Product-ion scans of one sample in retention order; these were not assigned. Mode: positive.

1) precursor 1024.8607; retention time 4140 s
1007.0305  999; 563.5316  998; 1006.0908  663; 965.7881  516; 964.8464  422; 388.1034  398; 1008.1836  360; 577.6490  302; 581.5422  297; 989.0299  256; 937.6836  223; 658.7299  210; 995.3085  197; 945.2454  181; 389.0551  173; 989.9634  165; 971.2759  161; 390.1089  156; 448.1761  145; 630.6176  144; 537.5417  142; 1013.7987  139; 951.9381  138; 561.6531  136; 765.7937  128; 427.3417  127; 504.4368  124; 330.0513  120

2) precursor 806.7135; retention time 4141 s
184.0704  999; 507.4323  419; 535.4637  346; 521.4475  305; 185.0740  240; 95.0843  201; 561.4784  197; 589.5096  177; 109.0997  146; 186.0747  142; 509.4493  126; 547.4625  121; 575.4943  116; 97.0997  85; 265.2485  77; 121.0994  71; 135.1149  63; 603.5236  60; 123.1151  59; 533.4415  59; 522.5157  52; 237.2178  50; 137.1303  45; 111.1154  38; 211.2022  37; 146.9789  36; 493.4159  36; 251.2326  35

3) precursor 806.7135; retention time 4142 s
507.4734  999; 789.7931  947; 535.6428  860; 589.5885  408; 575.5472  281; 776.2338  257; 747.7401  236; 683.7635  225; 521.6872  206; 783.3495  203; 612.5788  191; 563.4944  190; 509.6547  181; 624.8943  175; 776.9501  162; 183.9797  135; 554.4812  123; 480.3196  114; 547.6353  111; 764.1376  101; 749.4171  100; 682.6582  89; 506.6716  87; 623.8201  81; 540.8657  78; 761.8026  75; 370.2944  74; 511.2380  72

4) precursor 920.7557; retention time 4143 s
903.7887  999; 599.5531  500; 601.5371  351; 623.5377  223; 861.6472  141; 621.5116  124; 573.5051  108; 625.5460  72; 603.6293  63; 649.4938  61; 885.6962  52; 737.8042  44; 647.5773  42; 575.6172  34; 651.6356  28; 287.3204  28; 597.5651  27; 337.2747  26; 904.8644  21; 285.2695  21; 547.5651  20

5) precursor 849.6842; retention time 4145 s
569.4550  999; 571.4996  872; 595.5787  855; 621.6094  731; 567.5212  610; 593.6012  322; 597.6150  209; 791.7362  172; 543.6469  170; 623.5323  168; 570.5314  158; 594.5769  139; 596.7703  108; 550.3241  108; 568.5521  102; 649.6494  94; 598.5630  92; 599.6178  90; 572.5197  88; 622.6420  85; 831.6187  79; 790.6566  73; 578.8380  69; 624.4691  57; 547.5145  56; 545.5220  50; 544.5756  48; 575.7776  43

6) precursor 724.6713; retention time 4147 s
361.2682  999; 706.7220  522; 364.2558  426; 203.1758  351; 266.2795  257; 95.0839  241; 164.0057  218; 121.0991  212; 133.0993  209; 119.0840  205; 681.4757  197; 107.0841  174; 129.0532  162; 131.0834  160; 109.0996  158; 120.9641  155; 425.3695  141; 191.1744  135; 184.0707  116; 147.1142  109; 135.1143  107; 105.0685  102; 269.2195  95; 137.1299  91; 201.1639  82; 171.1133  82; 93.0693  81; 633.1091  79

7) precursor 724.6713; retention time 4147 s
707.6240  999; 364.2347  872; 451.4104  659; 706.7045  620; 425.3748  346; 563.5339  301; 361.2402  292; 453.5030  212; 705.7094  186; 479.5044  182; 681.6554  128; 666.6404  121; 535.5664  114; 439.4582  109; 583.5337  52; 682.5527  43; 708.3582  38; 507.5699  33; 626.4988  31; 600.6208  29; 689.6434  28; 465.4221  27; 680.8954  27; 427.3893  25; 665.7238  23; 369.2686  22; 365.1765  20

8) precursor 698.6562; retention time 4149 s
680.5809  999; 681.5625  741; 425.4253  475; 663.6498  145; 312.3240  144; 642.6141  140; 638.5446  120; 551.5219  114; 600.5872  104; 682.5555  103; 311.3018  95; 509.4966  91; 439.2871  85; 537.5321  85; 639.5271  78; 658.1058  70; 561.7285  67; 614.4869  64; 601.7939  53; 443.3972  52; 576.8525  51; 559.4500  49; 677.4146  48; 221.0742  45; 397.3258  45; 578.5958  45; 623.6221  43; 656.5431  41

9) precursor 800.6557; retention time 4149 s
548.4144  999; 184.0414  469; 547.4120  302; 782.8076  246; 516.5850  188; 530.5784  161; 461.2548  138; 741.7229  120; 347.2962  117; 757.2697  116; 361.0882  109; 781.7854  103; 471.3354  89; 544.7836  73; 292.2493  67; 793.9491  67; 713.6248  67; 595.1908  61; 563.4126  60; 356.4236  55; 295.9986  54; 488.1194  50; 394.1893  48; 459.4114  46; 489.2845  38; 517.5789  33; 481.4697  33; 765.7161  31

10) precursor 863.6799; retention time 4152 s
197.1001  999; 831.7025  487; 667.7365  296; 845.7158  281; 679.7690  203; 611.6058  194; 781.6300  187; 832.7655  165; 713.6140  160; 665.6178  150; 807.7612  145; 237.0760  121; 653.5988  116; 767.7194  115; 793.7833  105; 739.7008  104; 671.5251  102; 597.6392  90; 271.2155  79; 603.5120  73; 657.6132  72; 589.4889  68; 753.7552  68; 577.5676  68; 517.5530  67; 475.4397  66; 585.6686  65; 711.6873  63

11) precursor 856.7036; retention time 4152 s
184.0076  999; 592.5171  48; 839.7767  23

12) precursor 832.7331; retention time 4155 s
543.4014  999; 706.7168  674; 355.2346  674; 679.5353  621; 818.7860  601; 580.5220  600; 577.4860  600; 613.5538  502; 750.7321  499; 548.4479  472; 711.9366  453; 708.0460  424; 279.1752  408; 697.1188  401; 627.5251  395; 587.8553  393; 826.1222  391; 604.6716  388; 341.3085  380; 187.2320  375; 193.1967  344; 544.6034  340; 640.6427  338; 801.9420  337; 660.6115  329; 553.2737  327; 407.4231  315; 680.7047  306

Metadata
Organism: Homo sapiens
Acquired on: LTQ Orbitrap Velos
Preparation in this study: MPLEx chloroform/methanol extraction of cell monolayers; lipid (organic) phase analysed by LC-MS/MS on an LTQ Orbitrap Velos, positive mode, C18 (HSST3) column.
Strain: Calu-3
Time: 48 h
Treatment: pandemic H1N1 influenza virus (Cal04)
Material: cultured lung cells, lipid extract
Method: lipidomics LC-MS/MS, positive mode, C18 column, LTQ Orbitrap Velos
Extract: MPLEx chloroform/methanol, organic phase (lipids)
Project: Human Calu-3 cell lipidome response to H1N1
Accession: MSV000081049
